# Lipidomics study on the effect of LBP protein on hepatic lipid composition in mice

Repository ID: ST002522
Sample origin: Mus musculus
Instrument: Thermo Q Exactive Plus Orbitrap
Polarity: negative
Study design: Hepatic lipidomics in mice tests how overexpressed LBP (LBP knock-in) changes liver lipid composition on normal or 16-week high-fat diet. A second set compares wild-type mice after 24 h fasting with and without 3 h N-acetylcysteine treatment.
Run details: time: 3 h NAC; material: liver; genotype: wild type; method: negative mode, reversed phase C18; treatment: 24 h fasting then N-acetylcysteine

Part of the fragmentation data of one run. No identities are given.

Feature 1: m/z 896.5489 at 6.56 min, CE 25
101.927|15
168.045|20
281.226|14
301.218|21
303.232|64
316.201|14
327.234|31
836.534|100

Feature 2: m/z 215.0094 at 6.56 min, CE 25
214.961|1
215.009|100
215.048|1
215.058|1
215.127|1

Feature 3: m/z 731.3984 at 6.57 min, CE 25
100.933|7
115.920|100
121.860|3
158.975|90
161.175|2
291.727|3
301.195|3
301.233|7
385.993|3

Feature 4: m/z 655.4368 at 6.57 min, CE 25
101.133|5
130.033|8
146.081|13
217.117|8
259.112|6
277.123|100
301.232|6
348.327|6
349.312|29
379.761|5
401.910|5
408.335|8
535.221|5
619.286|4

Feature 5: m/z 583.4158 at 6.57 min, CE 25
128.071|6
130.032|20
146.082|19
217.119|12
259.111|17
277.087|4
277.122|100
301.203|3
301.238|5
322.311|6
323.251|3
323.295|84
382.313|10
583.417|4

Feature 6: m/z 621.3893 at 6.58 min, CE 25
199.765|28
277.122|100
294.754|28
301.218|94
323.298|30
328.841|25
479.166|28

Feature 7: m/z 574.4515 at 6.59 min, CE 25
143.609|1
574.451|100

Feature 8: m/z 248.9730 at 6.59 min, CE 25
112.985|4
154.973|1
248.973|100

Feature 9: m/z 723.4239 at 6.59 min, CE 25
112.985|100
139.007|7
144.895|6
159.943|5
301.204|6
301.237|8
324.162|4
385.238|4
444.014|5
703.589|5

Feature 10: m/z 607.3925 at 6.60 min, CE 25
159.022|17
230.105|24
277.123|100
284.835|21
499.125|20
607.390|23

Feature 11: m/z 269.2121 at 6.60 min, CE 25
225.221|7
269.212|100

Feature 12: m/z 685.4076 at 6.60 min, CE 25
112.985|100
301.221|17
359.974|5
429.444|5

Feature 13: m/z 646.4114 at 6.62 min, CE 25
163.832|62
229.886|100
391.224|72
583.683|90

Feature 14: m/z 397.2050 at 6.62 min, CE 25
78.086|2
90.932|3
99.925|5
115.920|4
116.927|18
136.941|2
146.923|2
192.928|5
301.216|7
353.212|4
397.205|100

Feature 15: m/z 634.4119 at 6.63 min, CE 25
301.209|100
301.245|74
317.226|38
357.124|36
605.040|44
617.877|38

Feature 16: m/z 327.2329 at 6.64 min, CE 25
146.939|18
200.909|13
283.243|64
301.225|18
327.230|100

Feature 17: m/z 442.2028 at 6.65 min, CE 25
115.919|61
199.150|31
220.228|29
229.805|54
242.990|28
301.231|36
397.207|100
438.949|30

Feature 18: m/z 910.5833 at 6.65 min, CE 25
78.958|10
110.938|10
199.249|12
204.186|10
283.264|100
297.223|19
301.203|23
301.242|23
341.213|41
508.344|17
516.758|13
832.551|17
850.552|28
891.802|13

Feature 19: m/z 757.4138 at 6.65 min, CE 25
100.081|13
115.920|77
158.974|100
226.763|27
226.785|18
266.143|12
301.210|24
675.812|13
692.971|15

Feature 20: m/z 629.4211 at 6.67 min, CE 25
110.944|21
157.141|16
277.123|100
301.221|57
323.295|19
371.435|18

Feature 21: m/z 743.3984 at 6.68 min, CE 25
77.004|9
115.920|100
139.870|9
158.975|85
208.924|11
209.053|10
216.890|10
221.876|10
251.201|13
281.250|11
301.218|11

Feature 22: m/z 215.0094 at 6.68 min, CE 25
214.961|1
215.009|100
215.048|1
215.058|1
215.127|1

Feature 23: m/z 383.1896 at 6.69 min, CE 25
91.909|4
99.925|9
116.928|17
225.128|5
301.230|15
383.189|100

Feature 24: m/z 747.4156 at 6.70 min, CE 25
96.013|23
115.920|100
123.904|24
155.882|24
158.975|84
451.935|24
540.792|26

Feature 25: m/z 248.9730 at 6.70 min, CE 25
112.985|4
154.973|1
248.973|100

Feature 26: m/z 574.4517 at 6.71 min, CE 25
143.609|1
574.451|100

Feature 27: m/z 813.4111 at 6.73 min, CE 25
100.933|11
115.920|100
158.975|77
229.881|7
301.216|7
371.319|5
489.657|5
687.002|5

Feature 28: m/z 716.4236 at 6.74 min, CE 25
117.960|27
226.749|100
255.234|34
279.946|32
301.221|73
316.024|33
321.374|32

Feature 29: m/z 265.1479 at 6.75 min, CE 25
96.959|6
265.148|100

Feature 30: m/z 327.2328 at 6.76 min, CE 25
75.008|16
118.003|10
146.938|15
229.197|14
283.243|68
301.213|21
327.230|100

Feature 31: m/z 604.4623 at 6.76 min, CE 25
110.939|1
151.113|2
301.218|2
305.879|1
476.554|1
512.575|1
604.463|100

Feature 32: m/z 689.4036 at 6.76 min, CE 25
110.927|33
110.935|35
168.025|36
204.130|33
253.786|32
255.232|100
301.238|63
386.074|33
630.800|39
643.416|57

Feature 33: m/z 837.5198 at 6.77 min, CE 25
113.023|22
124.121|12
172.927|13
175.024|15
177.039|12
277.217|39
279.232|32
327.232|18
769.499|24
786.023|13
837.509|100

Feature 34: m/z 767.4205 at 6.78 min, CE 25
112.985|100
191.171|4
200.778|3
253.217|4
294.159|3
301.227|4
303.234|19

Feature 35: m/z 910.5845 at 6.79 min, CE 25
112.985|39
136.135|12
144.899|14
182.049|11
207.191|11
241.966|11
283.265|100
297.221|16
301.212|14
341.212|53
508.340|21
737.367|12
832.548|16

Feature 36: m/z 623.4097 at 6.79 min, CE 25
227.013|94
277.123|66
301.230|97
363.326|100

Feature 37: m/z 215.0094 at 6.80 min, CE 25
214.960|1
215.009|100
215.048|1
215.058|1
215.128|1

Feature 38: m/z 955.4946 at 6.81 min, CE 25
91.058|5
177.972|5
247.252|6
281.248|84
283.244|19
301.222|14
327.233|46
364.420|5
458.049|5
652.020|5
819.517|100

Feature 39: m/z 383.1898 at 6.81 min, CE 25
99.925|11
116.928|22
181.224|5
229.790|10
245.212|6
302.940|7
383.189|100

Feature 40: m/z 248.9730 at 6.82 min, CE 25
112.985|3
154.973|1
248.973|100

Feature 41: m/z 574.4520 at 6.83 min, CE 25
78.109|2
88.887|2
198.137|2
225.988|2
299.949|2
301.202|4
301.242|5
412.745|2
551.267|2
574.452|100

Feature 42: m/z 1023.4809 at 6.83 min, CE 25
191.174|6
277.171|5
281.249|52
283.243|13
296.852|5
326.132|5
327.233|35
514.357|5
674.176|5
819.519|100

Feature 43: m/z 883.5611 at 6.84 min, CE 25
118.889|18
120.042|16
255.233|100
256.236|69
293.196|16
301.221|71
303.233|19
303.374|19
389.469|17
480.308|52
481.314|56
667.349|17

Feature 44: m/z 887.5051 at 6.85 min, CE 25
91.057|4
113.023|3
152.995|3
229.196|3
279.234|2
281.248|94
281.285|2
283.242|21
301.208|3
327.233|67
329.248|2
509.285|2
577.305|3
819.518|100

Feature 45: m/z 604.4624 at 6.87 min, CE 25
106.037|2
256.193|2
301.195|3
301.235|5
604.462|100

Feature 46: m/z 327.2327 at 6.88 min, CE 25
75.007|18
82.014|13
113.033|15
153.079|15
274.202|14
283.244|73
301.213|24
327.230|100

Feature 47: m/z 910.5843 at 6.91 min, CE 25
112.985|54
117.864|13
211.099|14
221.160|13
283.265|100
297.221|17
301.232|28
311.120|15
341.213|38
355.230|18
508.343|20
542.088|15
832.545|24

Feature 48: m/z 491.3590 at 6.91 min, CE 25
87.838|79
112.241|83
114.575|84
152.539|86
231.375|98
301.202|88
456.241|100

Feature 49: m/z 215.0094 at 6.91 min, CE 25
214.960|1
214.970|1
215.009|100
215.048|1
215.059|1
215.071|1
215.128|1

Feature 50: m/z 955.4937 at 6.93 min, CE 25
110.948|9
111.924|8
112.985|21
168.952|9
217.235|8
281.248|74
327.231|45
345.907|9
490.728|8
529.876|9
551.477|9
618.494|9
693.261|10
819.518|100

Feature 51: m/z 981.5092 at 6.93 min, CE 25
110.943|11
117.965|11
196.863|13
251.891|11
303.233|75
331.264|69
357.692|13
845.385|13
845.539|100

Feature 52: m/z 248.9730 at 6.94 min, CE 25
112.985|3
154.973|1
248.973|100

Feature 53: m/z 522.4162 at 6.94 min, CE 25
78.016|44
110.936|57
226.889|97
226.912|81
301.230|100

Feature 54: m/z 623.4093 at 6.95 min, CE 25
95.883|30
277.122|60
287.351|28
301.225|100
555.316|29

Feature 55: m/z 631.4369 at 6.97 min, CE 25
110.943|28
131.953|18
196.016|18
277.124|100
301.203|34
301.243|37
325.313|32
384.328|23
388.093|19
435.505|21
456.475|17

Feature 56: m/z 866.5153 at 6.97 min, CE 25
110.944|6
112.985|100
136.902|4
255.233|21
279.233|7
301.203|9
327.233|5
328.240|5
343.228|16
480.308|18
691.411|6
806.536|43

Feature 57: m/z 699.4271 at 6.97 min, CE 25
112.985|100
255.234|10
258.945|5
504.524|4

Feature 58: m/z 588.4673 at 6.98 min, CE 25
123.030|1
172.880|1
301.204|3
301.243|3
303.233|8
528.308|3
588.467|100

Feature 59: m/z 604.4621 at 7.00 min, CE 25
265.985|2
297.816|3
301.213|9
351.676|3
396.712|3
604.462|100

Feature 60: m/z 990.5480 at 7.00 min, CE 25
105.819|8
112.985|100
153.110|7
301.210|23
